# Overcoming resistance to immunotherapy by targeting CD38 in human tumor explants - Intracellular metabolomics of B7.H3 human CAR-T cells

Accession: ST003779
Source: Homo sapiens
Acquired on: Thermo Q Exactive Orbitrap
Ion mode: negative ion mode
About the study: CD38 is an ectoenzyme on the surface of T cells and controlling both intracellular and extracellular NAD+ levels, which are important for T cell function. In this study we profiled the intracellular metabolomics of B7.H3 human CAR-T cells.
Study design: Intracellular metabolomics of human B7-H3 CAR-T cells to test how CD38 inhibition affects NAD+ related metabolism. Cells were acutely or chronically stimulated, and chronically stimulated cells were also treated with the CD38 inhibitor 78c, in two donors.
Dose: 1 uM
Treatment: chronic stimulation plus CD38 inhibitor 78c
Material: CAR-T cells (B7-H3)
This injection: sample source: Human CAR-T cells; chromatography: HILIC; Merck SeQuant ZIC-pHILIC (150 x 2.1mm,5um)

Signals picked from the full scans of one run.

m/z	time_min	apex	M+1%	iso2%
124.019	10.60	1.8e5	-	-
379.032	10.62	1.2e6	15	-
397.042	10.62	6.7e5	-	-
242.030	10.62	6.5e5	-	-
295.996	10.62	1.9e5	-	-
249.025	10.63	3.4e5	-	-
192.972	10.63	2.8e5	-	-
118.051	10.63	1.7e5	-	-
140.011	10.65	9.2e5	-	-
378.036	10.65	2.8e5	-	-
179.019	10.65	1.7e5	-	-
265.056	10.67	4.7e5	-	-
389.985	10.67	4.0e5	-	-
371.974	10.67	3.5e5	-	-
219.051	10.67	2.6e5	-	-
269.012	10.67	2.3e5	-	-
251.040	10.67	2.2e5	-	-
408.992	10.67	1.7e5	-	-
372.970	10.69	1.4e6	13	-
245.971	10.69	4.4e5	-	-
223.024	10.69	4.3e5	-	-
285.025	10.69	4.1e5	-	-
450.947	10.71	2.8e5	-	-
546.935	10.71	2.0e5	30	-
241.035	10.73	2.3e5	-	-
404.044	10.73	1.7e5	-	-
302.051	10.75	1.1e6	12	-
371.025	10.75	8.7e5	13	-
110.024	10.75	4.9e5	-	-
341.072	10.75	4.3e5	-	-
182.046	10.75	3.4e5	-	-
386.034	10.75	3.2e5	32	-
324.033	10.75	2.3e5	-	-
212.056	10.75	2.2e5	-	-
394.030	10.75	2.1e5	-	-
371.987	10.75	1.7e5	-	-
377.016	10.77	1.2e6	14	-
258.061	10.77	1.2e6	11	-
226.035	10.77	7.3e5	-	-
126.019	10.77	5.8e5	-	-
194.007	10.77	4.8e5	-	-
468.958	10.77	4.6e5	26	-
376.020	10.77	3.2e5	-	-
276.931	10.77	2.7e5	-	-
259.022	10.77	2.6e5	-	-
198.040	10.77	2.5e5	-	-
284.973	10.77	2.0e5	-	-
238.035	10.77	1.8e5	-	-
140.035	10.77	1.7e5	-	-
127.003	10.79	1.4e6	6	-
170.009	10.79	7.1e5	-	-
362.036	10.79	4.1e5	-	-
205.035	10.79	3.4e5	-	-
442.962	10.79	3.3e5	-	-
364.985	10.79	2.4e5	-	-
503.161	10.79	2.1e5	-	-
364.052	10.79	2.0e5	-	-
395.027	10.81	8.1e5	-	-
160.025	10.81	3.0e5	-	-
217.035	10.83	1.5e6	9	-
178.051	10.83	8.5e5	-	-
333.059	10.83	4.4e5	-	-
236.041	10.83	4.2e5	-	-
222.040	10.83	3.5e5	-	-
194.045	10.83	2.3e5	-	-
277.056	10.85	1.4e6	12	-
175.024	10.85	6.6e5	-	-
206.030	10.85	6.1e5	-	-
142.014	10.85	5.1e5	-	-
170.046	10.85	4.2e5	-	-
221.030	10.85	3.6e5	-	-
261.025	10.85	3.2e5	-	-
369.031	10.85	2.9e5	-	-
136.040	10.85	2.9e5	-	-
351.037	10.85	2.9e5	-	-
198.985	10.85	2.1e5	-	-
334.058	10.85	1.8e5	-	-
169.014	10.85	1.7e5	-	-
337.088	10.87	1.3e6	14	-
407.083	10.87	4.2e5	19	-
168.990	10.87	4.0e5	-	-
235.991	10.87	3.7e5	-	-
379.068	10.87	3.2e5	-	-
363.001	10.87	3.1e5	-	-
333.027	10.87	2.4e5	-	-
131.035	10.87	1.8e5	-	-
161.045	10.89	9.7e5	-	-
201.037	10.89	5.4e5	-	-
409.098	10.89	2.5e5	-	-
221.012	10.89	2.3e5	-	-
319.011	10.89	2.1e5	-	-
279.981	10.89	2.1e5	-	-
162.960	10.89	1.8e5	-	-
313.968	10.89	1.7e5	-	-
236.987	10.91	1.5e6	-	-
279.072	10.91	1.2e6	10	-
283.029	10.91	9.5e5	-	-
358.955	10.91	9.1e5	12	-
314.965	10.91	8.7e5	-	-
280.977	10.91	7.7e5	-	-
364.057	10.91	4.1e5	-	-
321.063	10.91	3.8e5	-	-
187.024	10.91	3.2e5	-	-
397.079	10.91	2.1e5	-	-
261.061	10.91	2.0e5	-	-
242.054	10.91	1.8e5	-	-
335.025	10.91	1.8e5	-	-
243.062	10.93	1.3e6	11	-
361.007	10.93	6.6e5	-	-
323.062	10.93	5.4e5	-	-
359.119	10.93	3.0e5	-	-
205.052	10.93	2.5e5	-	-
505.012	10.93	2.5e5	-	-
241.030	10.93	2.5e5	-	-
282.033	10.93	2.4e5	-	-
367.039	10.93	2.3e5	-	-
208.993	10.93	2.0e5	-	-
436.932	10.93	2.0e5	-	-
367.105	10.93	1.9e5	-	-
295.054	10.93	1.9e5	-	-
360.010	10.93	1.8e5	-	-
231.014	10.93	1.8e5	-	-
426.022	10.95	7.3e5	-	-
427.036	10.95	4.2e5	-	-
194.905	10.95	3.7e5	-	-
213.051	10.95	3.4e5	-	-
174.947	10.95	3.0e5	-	-
78.959	10.95	2.3e5	-	-
215.019	10.95	2.0e5	-	-
297.025	10.95	1.9e5	-	-
279.035	10.95	1.8e5	-	-
523.068	10.95	1.8e5	-	-
527.008	10.95	1.7e5	-	-
263.475	10.97	1.4e6	20	-
170.993	10.97	1.0e6	8	-
124.988	10.97	7.9e5	-	-
461.057	10.97	6.0e5	17	-
140.983	10.97	5.2e5	-	-
243.014	10.97	3.4e5	-	-
259.045	10.97	3.3e5	-	-
233.030	10.97	2.9e5	-	-
229.035	10.97	2.6e5	-	-
357.958	10.97	2.4e5	-	-
421.062	10.97	1.9e5	-	-
391.088	10.97	1.8e5	-	-
288.949	10.99	8.1e5	-	-
141.019	10.99	4.0e5	-	-
213.040	10.99	3.8e5	-	-
445.053	10.99	3.3e5	-	-
380.064	10.99	3.1e5	-	-
366.927	10.99	2.4e5	-	-
257.041	10.99	2.4e5	-	-
264.473	10.99	2.3e5	-	-
287.953	10.99	2.3e5	-	-
558.911	10.99	2.1e5	-	-
270.938	10.99	1.9e5	-	-
257.030	11.01	6.8e5	11	-
210.972	11.01	4.4e5	-	-
367.052	11.01	3.5e5	-	-
307.030	11.01	3.0e5	-	-
431.046	11.01	2.7e5	-	-
195.030	11.01	2.5e5	-	-
171.030	11.01	1.9e5	-	-
281.051	11.01	1.9e5	-	-
545.967	11.01	1.8e5	-	-
198.004	11.01	1.8e5	-	-
201.004	11.02	7.8e5	-	-
247.045	11.02	4.8e5	-	-
186.004	11.02	3.4e5	-	-
266.088	11.02	3.0e5	-	-
114.019	11.02	2.7e5	-	-
465.088	11.02	2.1e5	-	-
249.061	11.02	2.0e5	-	-
301.020	11.02	1.8e5	-	-
298.913	11.04	2.2e5	-	-
270.025	11.04	1.8e5	-	-
146.993	11.06	6.6e5	-	-
273.025	11.06	5.1e5	-	-
149.009	11.06	4.5e5	-	-
336.898	11.06	3.9e5	27	-
113.024	11.06	3.3e5	-	-
201.040	11.06	2.8e5	-	-
395.063	11.06	2.1e5	-	-
477.068	11.08	6.0e5	17	-
183.029	11.08	2.6e5	-	-
118.014	11.08	2.2e5	-	-
305.062	11.08	2.2e5	-	-
278.951	11.08	1.8e5	-	-
425.037	11.10	1.1e6	12	-
406.031	11.10	7.0e5	-	-
493.063	11.10	1.6e5	-	-
392.015	11.12	1.3e6	-	-
365.016	11.12	2.6e5	-	-
349.021	11.12	2.2e5	-	-
381.047	11.12	2.1e5	-	-
229.999	11.12	1.7e5	-	-
402.994	11.14	3.6e5	-	-
135.019	11.14	2.3e5	-	-
401.016	11.14	2.1e5	-	-
135.034	11.16	1.4e6	-	-
135.024	11.16	1.2e6	-	-
135.021	11.16	5.5e5	-	-
480.982	11.16	4.7e5	-	-
207.003	11.16	3.5e5	-	-
422.049	11.16	3.5e5	-	-
335.157	11.16	3.4e5	-	-
99.008	11.16	3.2e5	-	-
311.990	11.16	3.1e5	-	-
72.993	11.16	2.5e5	-	-
427.030	11.16	2.0e5	-	-
250.978	11.16	1.6e5	-	-
565.048	11.18	1.2e6	22	-
474.974	11.18	4.0e5	-	-
735.983	11.18	2.6e5	-	-
422.792	11.18	2.4e5	-	-
88.988	11.20	1.1e6	-	-
378.036	11.20	5.2e5	-	-
452.993	11.20	4.9e5	-	-
278.056	11.20	4.4e5	-	-
161.026	11.20	3.9e5	-	-
306.939	11.20	3.6e5	-	-
667.023	11.20	3.1e5	-	-
710.987	11.20	2.1e5	-	-
105.757	11.22	4.3e5	-	-
99.008	11.22	3.6e5	-	-
689.005	11.22	3.2e5	-	-
534.969	11.22	2.6e5	-	-
244.970	11.22	2.4e5	-	-
526.995	11.22	2.0e5	-	-
172.985	11.22	2.0e5	-	-
312.992	11.22	1.7e5	-	-
350.041	11.24	7.2e5	-	-
135.037	11.24	6.6e5	-	-
306.051	11.24	4.1e5	-	-
445.003	11.24	3.9e5	-	-
207.004	11.24	3.6e5	-	-
466.986	11.24	2.4e5	-	-
439.023	11.24	2.1e5	-	-
129.055	11.24	1.8e5	-	-
696.992	11.24	1.7e5	-	-
704.978	11.24	1.6e5	-	-
279.052	11.26	1.3e6	14	-
95.980	11.26	1.2e6	-	-
362.084	11.26	4.1e5	-	-
135.071	11.26	3.7e5	-	-
163.113	11.26	3.4e5	-	-
496.955	11.26	2.7e5	-	-
423.255	11.26	2.4e5	-	-
510.949	11.26	2.3e5	-	-
479.107	11.26	2.0e5	-	-
321.026	11.26	1.8e5	-	-
422.998	11.28	1.3e6	-	-
309.991	11.28	9.5e5	-	-
134.047	11.28	4.1e5	-	-
176.020	11.28	2.3e5	-	-
125.900	11.28	1.7e5	-	-
117.019	11.30	7.2e5	-	-
338.072	11.30	6.3e5	-	-
363.068	11.30	5.4e5	26	-
200.020	11.30	4.3e5	-	-
321.046	11.30	4.2e5	-	-
99.008	11.30	3.4e5	-	-
335.073	11.30	2.7e5	-	-
291.083	11.30	2.6e5	-	-
233.010	11.30	2.3e5	-	-
135.040	11.30	1.9e5	-	-
500.999	11.30	1.8e5	-	-
313.019	11.32	2.5e5	-	-
90.971	11.32	1.8e5	-	-
392.028	11.34	2.4e5	-	-
312.984	11.36	1.8e5	-	-
395.027	11.37	7.7e5	10	-
238.007	11.37	5.6e5	-	-
333.057	11.37	2.9e5	-	-
394.031	11.37	2.3e5	-	-
466.942	11.39	5.2e5	28	-
259.022	11.41	5.0e5	-	-
206.988	11.41	4.2e5	-	-
363.037	11.41	3.6e5	-	-
267.035	11.41	3.1e5	-	-
247.045	11.41	2.5e5	-	-
255.014	11.41	1.9e5	-	-
387.969	11.43	7.2e5	-	-
179.019	11.43	3.1e5	-	-
249.061	11.43	2.1e5	-	-
270.025	11.45	2.6e5	-	-
194.996	11.45	2.6e5	-	-
407.083	11.45	1.8e5	-	-
281.051	11.45	1.7e5	-	-
509.058	11.45	1.7e5	-	-
293.051	11.47	4.8e5	16	-
432.091	11.47	3.7e5	-	-
421.006	11.47	3.2e5	-	-
315.984	11.47	2.3e5	-	-
135.945	11.47	2.3e5	-	-
201.051	11.49	1.1e6	7	-
245.041	11.49	1.9e5	-	-
429.087	11.49	1.8e5	-	-
71.014	11.49	1.7e5	-	-
117.019	11.53	8.2e5	-	-
194.905	11.53	6.2e5	-	-
341.072	11.53	5.0e5	17	-
263.040	11.53	3.3e5	-	-
413.020	11.53	2.0e5	-	-
103.999	11.53	1.9e5	-	-
353.052	11.53	1.8e5	-	-
134.047	11.53	1.7e5	-	-
220.936	11.55	1.6e5	-	-
316.980	11.57	7.8e5	14	-
455.084	11.57	2.2e5	-	-
116.959	11.57	1.7e5	-	-
94.977	11.57	1.7e5	-	-
257.030	11.59	9.2e5	12	-
161.009	11.59	7.1e5	-	-
275.040	11.59	6.6e5	11	-
166.054	11.59	6.3e5	-	-
206.030	11.59	2.9e5	-	-
170.009	11.59	2.9e5	-	-
334.046	11.59	2.5e5	-	-
185.045	11.59	2.4e5	-	-
289.067	11.59	2.4e5	-	-
334.010	11.61	6.3e5	-	-
135.025	11.61	5.6e5	-	-
183.041	11.61	2.1e5	-	-
263.021	11.63	2.8e5	-	-
221.975	11.63	2.1e5	-	-
178.982	11.65	1.4e6	-	-
222.972	11.65	8.8e5	-	-
335.042	11.65	8.8e5	15	-
299.953	11.65	4.3e5	-	-
282.993	11.65	4.0e5	-	-
378.927	11.65	3.0e5	-	-
365.016	11.65	2.7e5	-	-
301.948	11.65	1.9e5	-	-
256.959	11.65	1.8e5	-	-
227.031	11.65	1.7e5	-	-
95.980	11.67	1.2e6	-	-
177.986	11.67	3.5e5	-	-
242.030	11.67	3.1e5	-	-
215.019	11.67	2.7e5	-	-
367.051	11.67	2.0e5	-	-
235.045	11.69	7.0e5	10	-
276.931	11.69	3.5e5	-	-
252.982	11.69	3.5e5	-	-
451.072	11.69	3.2e5	-	-
263.051	11.71	7.2e5	10	-
219.062	11.71	6.3e5	-	-
291.035	11.71	4.0e5	-	-
301.020	11.71	2.5e5	-	-
246.025	11.71	2.4e5	-	-
272.883	11.73	1.9e5	-	-
194.939	11.73	1.7e5	-	-
265.056	11.75	7.4e5	12	-
336.898	11.75	5.0e5	29	19
309.046	11.75	4.0e5	-	-
135.025	11.75	2.4e5	-	-
360.970	11.75	1.9e5	-	-
372.970	11.75	1.8e5	-	-
361.041	11.75	1.6e5	-	-
317.062	11.77	3.6e5	-	-
343.030	11.77	2.9e5	-	-
174.954	11.77	2.7e5	-	-
291.088	11.77	2.4e5	-	-
315.035	11.77	2.0e5	-	-
461.057	11.77	2.0e5	-	-
320.895	11.77	1.8e5	-	-
205.035	11.79	9.6e5	9	-
313.019	11.79	6.6e5	12	-
113.024	11.79	4.1e5	-	-
477.069	11.79	3.9e5	18	-
154.998	11.79	1.8e5	-	-
380.905	11.79	1.7e5	-	-
258.920	11.81	8.0e5	-	-
233.030	11.81	5.3e5	-	-
162.960	11.81	2.9e5	-	-
381.078	11.81	1.9e5	-	-
384.066	11.81	1.9e5	-	-
333.046	11.81	1.8e5	-	-
305.051	11.82	1.2e6	13	-
157.014	11.82	6.8e5	-	-
187.024	11.82	5.8e5	-	-
468.958	11.82	4.5e5	24	-
85.029	11.82	4.0e5	-	-
201.051	11.82	2.4e5	-	-
168.981	11.82	2.0e5	-	-
389.985	11.84	1.4e6	-	-
269.014	11.84	5.8e5	-	-
204.015	11.84	4.5e5	-	-
231.014	11.84	3.4e5	-	-
319.030	11.84	3.0e5	-	-
279.035	11.84	2.4e5	-	-
175.025	11.84	2.3e5	-	-
398.967	11.84	2.2e5	-	-
416.977	11.84	2.2e5	-	-
235.026	11.84	1.9e5	-	-
494.954	11.84	1.8e5	-	-
262.953	11.86	3.6e5	-	-
340.930	11.86	3.4e5	-	-
251.003	11.86	2.2e5	-	-
174.004	11.88	3.5e5	-	-
